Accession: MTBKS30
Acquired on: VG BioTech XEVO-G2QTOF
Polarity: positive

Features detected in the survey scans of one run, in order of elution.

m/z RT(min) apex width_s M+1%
188.957 6.90 1.7e2 2 -
184.986 6.90 3.1e2 5 -
169.085 6.90 2.7e2 2 -
181.125 6.90 1.5e2 2 -
689.378 6.90 1.3e2 2 -
690.363 6.90 1.3e2 4 -
229.196 6.90 1.2e2 1 -
519.210 6.90 3.6e2 1 -
630.288 6.90 2.6e2 1 -
147.930 6.90 1.6e2 7 -
534.208 6.90 1.5e2 2 -
175.149 6.90 1.2e2 6 -
441.300 6.91 3.2e2 3 32
153.129 6.91 1.7e2 2 -
283.168 6.91 1.2e2 3 -
156.992 6.91 1.1e2 1 -
441.292 6.91 3.0e2 2 -
671.325 6.91 2.5e2 2 60
185.150 6.91 1.2e2 3 -
441.310 6.92 2.4e2 2 -
91.506 6.92 1.2e2 4 -
181.121 6.92 2.1e2 3 -
186.982 6.92 1.5e2 4 -
301.189 6.92 1.2e2 1 -
405.273 6.92 1.5e2 2 36
94.045 6.93 1.2e2 2 -
113.016 6.93 1.4e2 6 -
167.142 6.93 1.2e2 3 -
111.522 6.94 3.6e2 1 -
90.505 6.94 3.3e2 3 -
112.521 6.94 1.3e2 2 -
128.949 6.94 2.3e2 3 -
186.956 6.94 1.7e2 4 -
171.147 6.94 1.5e2 2 -
190.959 6.94 1.5e2 2 -
148.059 6.94 1.4e2 4 -
455.286 6.94 1.1e2 2 -
543.221 6.94 2.8e2 2 -
188.959 6.94 1.2e2 2 -
223.986 6.94 1.2e2 2 -
163.039 6.95 2.7e2 4 -
142.122 6.95 2.1e2 5 -
186.977 6.95 1.3e2 2 -
449.111 6.95 1.0e2 2 -
199.167 6.96 1.6e2 1 -
158.000 6.96 1.4e2 1 -
535.232 6.96 1.1e2 2 -
183.138 6.96 1.6e2 5 -
139.990 6.97 1.6e2 4 -
153.126 6.97 1.4e2 2 -
195.990 6.97 1.2e2 3 -
171.150 6.98 1.6e2 3 -
112.519 6.98 1.6e2 2 -
128.952 6.98 1.4e2 1 -
184.983 6.98 2.2e2 3 -
113.016 6.98 2.0e2 7 -
280.099 6.98 1.3e2 1 -
211.169 6.98 1.2e2 1 -
188.955 6.99 2.0e2 3 -
355.103 6.99 1.2e2 1 -
163.037 7.00 1.9e2 7 -
156.988 7.00 1.4e2 2 -
209.153 7.00 1.1e2 2 -
158.004 7.00 1.4e2 2 -
182.981 7.00 1.3e2 2 -
199.988 7.01 1.2e2 4 -
167.143 7.01 1.1e2 3 -
223.061 7.01 2.0e2 3 -
128.949 7.01 1.5e2 2 -
142.119 7.02 1.9e2 3 -
147.927 7.02 1.1e2 3 -
521.263 7.05 2.5e2 3 -
188.957 7.05 2.1e2 4 -
325.223 7.05 2.0e2 3 -
223.987 7.05 1.8e2 4 -
91.503 7.05 1.8e2 3 -
182.988 7.05 1.3e2 3 -
362.171 7.05 1.2e2 3 -
90.503 7.05 2.1e2 3 -
423.280 7.05 1.6e2 4 -
148.059 7.06 1.2e2 6 -
251.133 7.06 1.1e2 3 -
169.978 7.07 2.2e2 6 -
130.963 7.07 1.4e2 4 -
214.086 7.07 2.6e2 2 -
141.983 7.07 1.9e2 1 -
405.282 7.07 1.7e2 2 -
186.981 7.08 1.7e2 6 -
112.516 7.08 1.4e2 1 -
142.990 7.08 1.4e2 2 -
148.058 7.08 1.4e2 2 -
355.101 7.08 1.2e2 3 -
130.049 7.09 1.8e2 5 -
158.005 7.09 1.3e2 1 -
549.216 7.09 1.3e2 3 -
102.035 7.09 1.4e2 1 -
186.986 7.09 1.1e2 2 -
91.503 7.10 1.4e2 1 -
89.504 7.10 1.3e2 1 -
154.988 7.10 1.2e2 3 -
110.019 7.11 3.4e2 3 -
139.988 7.11 3.1e2 1 -
224.164 7.11 1.2e2 4 -
186.955 7.11 1.8e2 5 -
171.147 7.11 1.7e2 1 -
295.223 7.11 1.3e2 3 -
90.508 7.12 1.9e2 2 -
255.161 7.12 1.5e2 2 -
128.952 7.12 1.4e2 2 -
251.205 7.12 1.4e2 1 -
169.087 7.12 1.3e2 1 -
149.932 7.12 1.1e2 2 -
163.037 7.13 3.1e2 3 -
128.948 7.13 1.4e2 3 -
199.987 7.13 1.2e2 3 -
111.521 7.13 2.8e2 3 -
131.533 7.13 2.1e2 1 -
195.994 7.13 1.2e2 2 -
211.167 7.14 1.2e2 2 -
113.017 7.14 1.6e2 2 -
199.175 7.15 1.2e2 3 -
186.980 7.15 1.4e2 3 -
293.214 7.15 1.1e2 3 -
529.186 7.16 1.9e2 2 -
213.180 7.16 1.1e2 2 -
589.210 7.16 3.3e2 3 -
130.967 7.16 1.9e2 5 -
529.196 7.16 1.7e2 2 -
113.058 7.16 1.4e2 2 -
183.133 7.16 1.2e2 1 -
481.211 7.17 1.7e2 1 -
102.033 7.17 1.6e2 3 -
190.956 7.17 1.4e2 3 -
537.219 7.17 1.0e2 2 -
113.015 7.17 1.2e2 1 -
140.996 7.17 1.4e2 4 -
153.128 7.17 1.2e2 4 -
142.123 7.18 1.7e2 7 -
91.499 7.18 1.2e2 2 -
211.166 7.18 1.6e2 4 -
91.504 7.18 1.5e2 3 -
176.091 7.18 1.1e2 1 -
590.207 7.19 1.3e2 2 -
167.145 7.19 1.8e2 5 -
171.143 7.19 1.5e2 4 -
130.965 7.19 1.2e2 3 -
157.999 7.20 2.0e2 3 -
148.059 7.20 1.1e2 4 -
449.110 7.22 1.1e2 6 -
169.976 7.23 2.3e2 5 -
184.984 7.23 3.6e2 5 -
153.124 7.23 1.3e2 3 -
94.045 7.23 1.1e2 3 -
113.017 7.23 1.9e2 2 -
199.168 7.23 1.6e2 3 -
130.968 7.24 1.7e2 2 -
186.980 7.24 1.7e2 3 -
156.991 7.24 1.5e2 1 -
269.214 7.24 1.4e2 1 -
253.213 7.25 1.5e2 5 -
188.953 7.25 1.3e2 2 -
223.989 7.25 1.6e2 4 -
102.033 7.25 1.6e2 2 -
467.254 7.25 2.0e2 1 -
142.125 7.25 1.9e2 2 -
185.154 7.25 1.2e2 2 -
195.995 7.25 1.2e2 3 -
251.135 7.25 1.1e2 2 -
91.501 7.26 1.2e2 3 -
110.022 7.26 2.4e2 2 -
253.218 7.26 1.6e2 2 -
130.049 7.27 1.8e2 3 -
153.128 7.27 1.7e2 1 -
251.205 7.27 1.1e2 2 -
158.004 7.27 1.7e2 2 -
156.992 7.28 1.7e2 1 -
147.930 7.28 1.6e2 6 -
90.506 7.29 3.6e2 4 -
94.043 7.29 1.1e2 1 -
204.137 7.29 2.2e2 4 -
183.137 7.29 1.2e2 2 -
148.061 7.29 1.7e2 5 -
111.520 7.30 3.2e2 14 -
253.219 7.30 1.7e2 2 -
157.999 7.30 1.1e2 3 -
110.023 7.30 1.8e2 2 -
128.951 7.30 1.6e2 9 -
165.981 7.30 1.2e2 1 -
190.956 7.30 1.1e2 3 -
113.017 7.31 2.3e2 2 -
199.166 7.31 1.9e2 2 -
169.981 7.31 1.6e2 1 -
349.179 7.31 1.2e2 2 -
188.958 7.31 1.6e2 3 -
112.518 7.32 2.1e2 5 -
293.210 7.32 1.4e2 2 -
381.083 7.33 1.2e2 3 -
691.382 7.33 1.1e2 1 -
90.506 7.34 2.7e2 3 -
130.965 7.34 2.2e2 1 -
223.989 7.34 1.7e2 4 -
182.962 7.34 1.5e2 3 -
199.169 7.34 2.0e2 7 -
149.932 7.34 1.4e2 3 -
131.533 7.34 1.3e2 4 -
184.985 7.35 2.4e2 1 -
141.983 7.35 1.4e2 4 -
181.161 7.35 1.1e2 3 -
94.045 7.35 1.1e2 4 -
102.031 7.35 1.3e2 3 -
90.508 7.35 2.8e2 3 -
167.145 7.35 1.3e2 2 -
230.246 7.36 1.2e2 3 -
153.128 7.36 2.1e2 8 -
158.005 7.36 1.4e2 5 -
102.035 7.37 1.6e2 4 -
691.364 7.37 1.5e2 4 -
130.051 7.37 1.8e2 5 -
91.502 7.39 2.3e2 2 -
113.016 7.39 2.0e2 6 -
147.932 7.39 1.3e2 10 -
199.166 7.39 1.2e2 3 -
163.039 7.40 3.0e2 6 -
130.046 7.40 1.1e2 4 -
293.213 7.40 1.4e2 4 -
295.234 7.40 1.1e2 3 -
142.121 7.41 1.8e2 9 -
213.187 7.41 1.1e2 3 -
158.954 7.41 1.5e2 3 -
149.933 7.41 1.4e2 2 -
169.975 7.42 2.0e2 7 -
112.520 7.42 1.8e2 3 -
148.059 7.43 1.3e2 2 -
111.522 7.44 3.1e2 6 -
905.698 7.44 1.4e2 3 -
158.001 7.44 1.3e2 7 -
171.146 7.45 1.6e2 2 -
163.043 7.45 1.1e2 3 -
245.081 7.46 2.4e2 4 -
253.217 7.46 1.6e2 4 -
186.986 7.46 1.6e2 4 -
449.224 7.47 2.6e2 5 -
261.053 7.47 2.0e2 4 -
450.236 7.48 1.2e2 5 -
169.980 7.48 2.2e2 2 -
1120.120 7.48 1.9e2 6 -
1119.861 7.48 1.5e2 3 86
112.519 7.48 1.3e2 2 -
149.933 7.48 1.2e2 3 -
512.298 7.48 1.2e2 3 -
130.007 7.48 1.1e2 4 -
158.004 7.49 1.6e2 2 -
153.122 7.49 1.4e2 5 -
449.244 7.49 1.9e2 4 -
156.992 7.49 1.9e2 3 -
186.981 7.49 1.4e2 2 -
537.253 7.50 2.2e2 3 -
190.960 7.50 1.5e2 4 -
184.983 7.50 2.0e2 3 -
130.965 7.50 1.8e2 2 -
1120.142 7.50 1.1e2 4 -
171.149 7.51 1.5e2 1 -
112.515 7.51 1.4e2 1 -
156.987 7.51 1.2e2 6 -
154.991 7.51 1.1e2 12 -
295.228 7.51 1.1e2 4 -
91.503 7.52 1.3e2 3 -
141.983 7.52 1.2e2 8 -
147.930 7.52 1.9e2 4 -
171.991 7.52 1.4e2 3 -
148.062 7.52 1.2e2 4 -
163.038 7.52 2.0e2 6 -
199.166 7.55 1.1e2 7 -
195.993 7.55 1.5e2 3 -
171.142 7.55 1.4e2 2 -
186.953 7.56 1.6e2 3 -
142.984 7.56 1.1e2 1 -
102.034 7.56 2.2e2 4 -
149.931 7.57 1.6e2 3 -
112.518 7.57 1.5e2 2 -
186.985 7.57 1.5e2 4 -
130.966 7.57 2.1e2 2 -
90.505 7.57 3.3e2 7 -
142.125 7.57 1.8e2 1 -
269.210 7.57 1.5e2 1 -
154.991 7.57 1.1e2 1 -
140.994 7.58 1.4e2 2 -
224.165 7.58 1.2e2 1 -
156.991 7.58 1.2e2 4 -
223.989 7.59 1.8e2 2 -
169.978 7.59 2.1e2 4 -
297.247 7.59 1.2e2 2 -
186.979 7.59 1.1e2 3 -
251.137 7.60 1.2e2 2 -
251.201 7.61 2.0e2 2 -
153.124 7.61 2.2e2 4 -
130.051 7.61 1.3e2 3 -
186.987 7.61 1.2e2 4 -
91.502 7.61 2.0e2 3 -
142.124 7.62 1.7e2 1 -
197.154 7.62 1.3e2 1 -
209.053 7.62 1.4e2 1 -
89.507 7.62 1.4e2 2 -
158.002 7.62 1.2e2 2 -
269.207 7.63 1.1e2 1 -
130.968 7.64 1.7e2 2 -
281.250 7.64 1.4e2 5 -
157.998 7.64 1.3e2 2 -
188.954 7.64 2.1e2 2 -
190.958 7.64 1.5e2 4 -
90.507 7.64 3.1e2 1 -
163.040 7.64 2.9e2 4 -
112.520 7.65 1.9e2 2 -
128.951 7.65 1.4e2 3 -
253.218 7.65 1.4e2 3 -
185.153 7.65 1.2e2 3 -
130.007 7.65 1.1e2 3 -
179.109 7.65 1.2e2 5 -
110.022 7.66 1.5e2 1 -
199.988 7.66 1.2e2 2 -
111.522 7.66 3.1e2 2 -
355.103 7.66 1.1e2 3 -
213.188 7.66 1.2e2 1 -
197.156 7.67 1.8e2 2 -
147.931 7.67 1.4e2 2 -
293.211 7.67 1.1e2 5 -
184.988 7.67 2.4e2 1 -
188.960 7.68 1.2e2 2 -
111.519 7.68 3.2e2 5 -
90.504 7.69 2.1e2 6 -
184.983 7.72 3.5e2 4 19
1038.417 7.72 2.7e2 4 -
608.146 7.72 2.6e2 5 -
316.606 7.72 2.5e2 5 -
281.245 7.72 2.3e2 6 -
475.176 7.72 2.0e2 5 -
1060.322 7.72 1.7e2 4 -
112.517 7.72 1.0e2 4 -
305.574 7.73 2.3e2 5 -
651.145 7.73 1.5e2 2 -
449.100 7.73 1.3e2 5 -
345.598 7.74 2.6e2 6 -
328.628 7.75 1.4e2 3 -
346.602 7.75 1.1e2 5 -
325.586 7.76 2.7e2 2 -
309.110 7.76 1.5e2 5 -
139.991 7.77 1.3e2 5 -
161.133 7.77 1.1e2 3 -
251.200 7.78 2.7e2 7 -
94.046 7.78 1.4e2 4 -
130.050 7.79 2.2e2 7 -
195.993 7.79 2.0e2 4 -
91.500 7.79 1.3e2 3 -
199.167 7.79 1.3e2 2 -
176.090 7.79 1.3e2 2 -
128.952 7.79 1.1e2 3 -
112.516 7.79 1.4e2 2 -
197.154 7.80 1.3e2 3 -
169.087 7.80 1.1e2 3 -
142.121 7.80 1.5e2 3 -
169.974 7.80 1.4e2 3 -
91.504 7.81 1.2e2 3 -
139.989 7.81 3.6e2 9 -
112.521 7.81 1.4e2 5 -
154.989 7.81 1.1e2 4 -
269.214 7.82 2.0e2 2 -
131.534 7.82 1.3e2 3 -
223.992 7.83 1.8e2 1 -
128.949 7.83 1.5e2 3 -
163.038 7.83 2.5e2 9 -
113.020 7.83 1.9e2 3 -
186.961 7.83 1.3e2 3 -
153.130 7.83 1.3e2 2 -
148.061 7.84 2.1e2 3 -
181.161 7.84 1.3e2 4 -
130.964 7.84 1.2e2 4 -
307.168 7.84 1.3e2 2 -
449.116 7.84 1.2e2 3 -
163.148 7.84 1.2e2 5 -
223.982 7.87 1.5e2 4 -
149.931 7.87 1.4e2 8 -
188.964 7.87 1.2e2 4 -
281.247 7.87 2.6e2 3 -
182.964 7.87 1.1e2 2 -
169.977 7.88 2.1e2 4 -
141.982 7.88 1.5e2 5 -
163.042 7.88 1.4e2 6 -
213.184 7.88 2.2e2 1 -
156.988 7.89 1.3e2 3 -
158.003 7.89 1.1e2 2 -
110.020 7.89 2.7e2 6 -
147.931 7.89 1.9e2 1 -
112.517 7.89 1.7e2 2 -
171.149 7.89 1.5e2 1 -
269.210 7.90 1.4e2 2 -
190.956 7.90 1.3e2 1 -
199.164 7.90 1.5e2 2 -
160.096 7.91 1.4e2 2 -
132.530 7.91 1.5e2 2 -
130.967 7.91 1.2e2 2 -
